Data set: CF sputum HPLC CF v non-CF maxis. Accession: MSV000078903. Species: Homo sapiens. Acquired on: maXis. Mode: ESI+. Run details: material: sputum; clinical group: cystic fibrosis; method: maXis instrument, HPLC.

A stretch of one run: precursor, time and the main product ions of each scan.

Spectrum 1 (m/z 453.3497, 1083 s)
# Ion m/z;INTENSITY
100.1106;26.3
115.0862;15.3
117.1403;9.7
120.0808;10.3
127.0896;9.5
129.1017;11.1
139.0867;11.8
159.1155;9.5
167.1111;10.8
173.1275;63.7
182.1536;21.3
192.1432;8.7
199.1787;8.9
205.1166;17.4
209.1645;83.4
210.1217;15.8
210.1505;93.2
211.1517;16.1
212.1396;26.0
226.1894;35.0
227.1777;15.0
228.1575;12.4
229.1507;17.9
238.1174;21.8
239.1239;8.9
255.1445;30.0
302.1666;11.6
326.2809;47.1
327.2859;9.5
336.2233;41.3
337.2281;11.8
385.1914;10.5
402.2148;10.3
435.3302;52.1
436.3281;14.0
453.3443;100.0

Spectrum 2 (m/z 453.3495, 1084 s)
# Ion m/z;INTENSITY
100.1123;26.6
110.0724;16.9
115.0853;27.7
120.0794;43.9
129.1013;14.4
139.0827;11.9
157.1009;13.3
159.1137;31.3
167.0821;13.3
167.1145;11.5
173.1271;76.6
174.1348;24.1
182.1562;19.4
185.0900;11.2
199.1811;17.3
209.1618;39.6
210.1518;68.4
211.1517;12.2
212.1429;30.9
226.1901;18.3
227.1743;19.4
228.1538;23.4
229.1532;12.6
238.1171;29.5
255.1424;35.3
257.1425;14.4
277.1755;17.6
302.1672;14.4
326.2784;46.0
332.1596;10.8
335.2421;14.0
336.2255;23.4
402.2123;13.7
435.3341;46.0
436.3410;30.2
453.3436;100.0

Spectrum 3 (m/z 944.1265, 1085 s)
# Ion m/z;INTENSITY
120.0782;5.3
136.0741;5.9
174.9217;5.0
182.0771;15.5
183.1519;5.0
226.1159;14.4
227.1229;9.6
244.1353;6.3
252.1483;5.3
268.1706;7.2
314.1521;4.8
318.1474;4.8
332.2192;5.0
346.1988;5.3
365.2041;5.5
367.1367;5.3
389.1782;5.3
390.1665;6.8
407.1920;100.0
408.1930;17.7
409.1995;6.6
420.2023;5.0
420.2716;6.3
429.2707;8.5
441.3152;4.8
496.2531;4.8
498.2096;5.3
510.7351;8.8
516.2897;6.1
516.3215;7.2
535.2706;10.3
592.2761;5.0
614.2990;5.0
729.3824;6.6
795.3720;10.1
886.4067;5.5

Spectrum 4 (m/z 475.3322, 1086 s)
# Ion m/z;INTENSITY
93.0423;41.8
98.0243;41.8
120.0788;100.0
121.0846;40.0
126.1307;40.0
128.0493;38.2
130.0639;40.0
133.0787;38.2
136.0757;58.2
139.0852;40.0
141.0617;41.8
155.0848;56.4
166.0872;61.8
167.0847;41.8
169.9795;49.1
175.0825;41.8
183.1181;45.5
185.1624;100.0
198.7647;43.6
199.0716;45.5
200.1362;63.6
201.1203;58.2
220.1510;40.0
229.1598;85.5
243.0388;41.8
253.0836;41.8
260.1603;41.8
261.1617;43.6
265.1572;52.7
340.1843;40.0
348.1807;41.8
357.0773;49.1
366.1660;52.7
422.1118;45.5
448.2293;41.8
455.3414;67.3

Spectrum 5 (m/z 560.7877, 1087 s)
# Ion m/z;INTENSITY
67.9882;9.9
120.0807;34.4
132.1005;67.4
133.1021;13.8
136.0770;13.1
147.0798;22.0
182.0842;13.8
183.1190;12.8
185.1647;10.6
186.0870;14.9
187.1451;13.1
213.0869;11.3
215.1372;22.7
223.1073;83.0
224.1136;18.4
225.1153;12.8
229.1169;20.2
229.1552;19.9
231.1700;58.9
232.1721;16.7
251.1022;67.0
252.1063;17.0
285.1528;19.2
287.1334;12.4
288.1961;12.1
370.1739;12.8
380.1435;100.0
381.1468;30.9
390.6852;14.9
398.1674;34.4
398.2311;11.0
399.1674;11.7
452.2075;11.7
493.2289;25.5
497.2363;18.8
498.2464;10.6

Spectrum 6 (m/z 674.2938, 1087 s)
# Ion m/z;INTENSITY
104.0529;17.0
120.0803;30.5
129.1035;18.0
159.0907;12.5
166.0875;75.2
167.0869;23.2
185.0953;12.5
185.1643;21.5
187.1403;12.5
201.1178;11.3
213.0874;19.0
213.1616;21.2
215.1345;21.9
229.1546;12.5
231.0976;21.9
233.1491;13.8
243.1319;20.9
251.1207;100.0
252.1273;32.5
263.1417;34.7
267.1333;47.6
268.1382;14.8
277.1202;50.5
279.1165;89.1
280.1187;15.4
284.1658;13.5
297.1539;11.3
330.1270;11.3
360.1540;19.3
378.1647;29.6
379.1623;22.2
379.1865;13.8
380.1705;16.4
396.1758;23.5
408.1554;49.5
509.2125;15.8

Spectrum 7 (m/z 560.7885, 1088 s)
# Ion m/z;INTENSITY
120.0786;20.3
132.1015;58.2
186.0879;15.8
187.0918;9.0
203.1077;9.9
213.0843;20.3
215.1388;13.3
223.1077;91.5
224.1075;16.4
225.1153;11.0
229.1207;13.3
229.1517;14.7
231.1699;72.3
232.1820;9.9
243.1336;9.6
251.1010;83.3
252.1042;9.3
285.1536;10.4
287.1321;17.2
301.1134;9.0
316.1466;9.3
362.1315;10.7
370.1722;14.1
380.1443;100.0
381.1451;13.6
382.1542;9.6
398.1682;60.4
399.1712;18.6
429.2313;9.3
452.2119;9.0
465.2341;9.0
469.2403;9.9
493.2344;20.9
494.2262;17.2
497.2360;18.6
498.2439;15.3

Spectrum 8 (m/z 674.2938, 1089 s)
# Ion m/z;INTENSITY
101.0699;13.1
104.0513;18.3
120.0812;26.4
121.0816;10.2
129.1017;11.2
158.0827;10.9
159.0922;10.0
166.0883;62.5
173.0885;8.8
185.0923;13.8
185.1676;13.8
186.0900;8.3
199.1042;8.3
206.0981;12.1
213.0872;15.9
213.1583;23.3
215.0993;8.6
231.0984;29.9
242.1564;10.4
251.1202;100.0
257.1548;8.3
263.1380;31.6
267.1344;43.7
277.1176;13.3
279.1157;91.2
280.1177;35.6
281.1138;10.7
294.1432;9.0
323.1696;19.7
378.1652;22.8
379.1668;10.2
396.1789;19.0
408.1598;33.0
497.2726;9.5
509.2066;12.1
525.2355;10.2

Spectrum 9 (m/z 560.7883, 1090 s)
# Ion m/z;INTENSITY
101.0718;13.2
118.0854;13.2
129.0661;11.0
129.1004;10.1
132.1019;91.4
133.1049;10.4
136.0737;19.6
159.0924;15.0
167.0889;12.0
185.0971;11.0
186.0813;10.7
213.0837;12.9
215.1376;16.0
223.1066;100.0
229.1531;13.5
231.1700;52.8
232.1731;10.4
243.1379;17.2
251.1023;73.3
252.1055;16.9
263.1304;11.0
287.1347;20.3
310.2018;12.9
370.1724;10.1
372.1684;9.5
380.1460;87.4
381.1489;20.3
398.1689;43.9
399.1591;12.3
400.1765;10.1
413.2017;10.4
493.2309;32.2
494.2243;15.0
497.2314;20.6
511.2540;15.6
537.2230;10.1

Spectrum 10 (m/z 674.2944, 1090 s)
# Ion m/z;INTENSITY
110.0696;9.1
120.0810;22.0
166.0859;36.6
167.1172;6.9
185.1682;7.4
186.0857;7.4
187.1060;7.9
200.1375;6.1
203.1103;6.6
206.0977;9.3
213.0853;12.7
213.1370;6.6
213.1613;7.1
231.0985;17.2
251.1201;100.0
252.1253;18.6
263.1378;19.6
267.1325;29.9
276.1274;6.6
277.1167;13.6
279.1154;84.1
280.1192;12.2
281.1092;7.9
289.1183;6.6
290.1480;6.4
323.1696;8.3
328.1892;6.7
360.1547;16.9
378.1648;20.7
396.1797;6.6
408.1567;28.4
409.1627;17.5
509.2090;11.4
510.2194;8.0
525.2281;7.4
526.2432;8.2

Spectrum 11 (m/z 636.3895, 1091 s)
# Ion m/z;INTENSITY
120.0799;19.4
129.1006;25.7
132.0978;11.4
136.0731;16.0
143.1173;17.7
161.0899;23.2
166.0873;12.2
187.1123;16.0
198.0750;15.2
201.1212;14.8
229.1185;52.7
229.1555;19.0
230.1234;15.6
233.1126;100.0
234.1158;17.7
244.1304;11.8
263.1398;32.9
264.1391;14.8
282.1328;13.5
294.1817;13.5
326.6694;17.3
342.1995;12.7
346.1970;86.1
347.1971;16.9
360.1034;16.5
388.0980;12.7
391.2062;13.1
398.2371;11.8
412.2927;14.8
463.7944;26.6
464.2926;13.5
473.1847;16.0
499.3214;13.5
506.2014;11.8
511.8037;14.3
578.3474;15.6

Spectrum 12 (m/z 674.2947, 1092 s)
# Ion m/z;INTENSITY
102.0517;20.5
120.0797;43.6
129.1008;18.5
136.0780;15.4
155.0774;16.2
159.0885;25.5
166.0871;41.7
167.0893;17.4
195.1123;15.1
198.1228;14.7
203.1013;17.8
206.1005;15.4
213.0885;30.5
215.1352;17.8
231.0970;50.2
233.1183;14.3
244.0939;18.9
251.1196;80.7
252.1306;23.9
263.1385;100.0
264.1412;15.1
267.1364;20.8
277.1204;18.5
279.1149;74.5
280.1159;26.2
282.1796;16.2
295.1762;17.0
323.1720;33.6
360.1582;25.9
363.1441;15.1
378.1681;21.6
396.1740;14.3
408.1609;34.7
470.2380;15.4
509.2043;14.3
533.3075;19.3
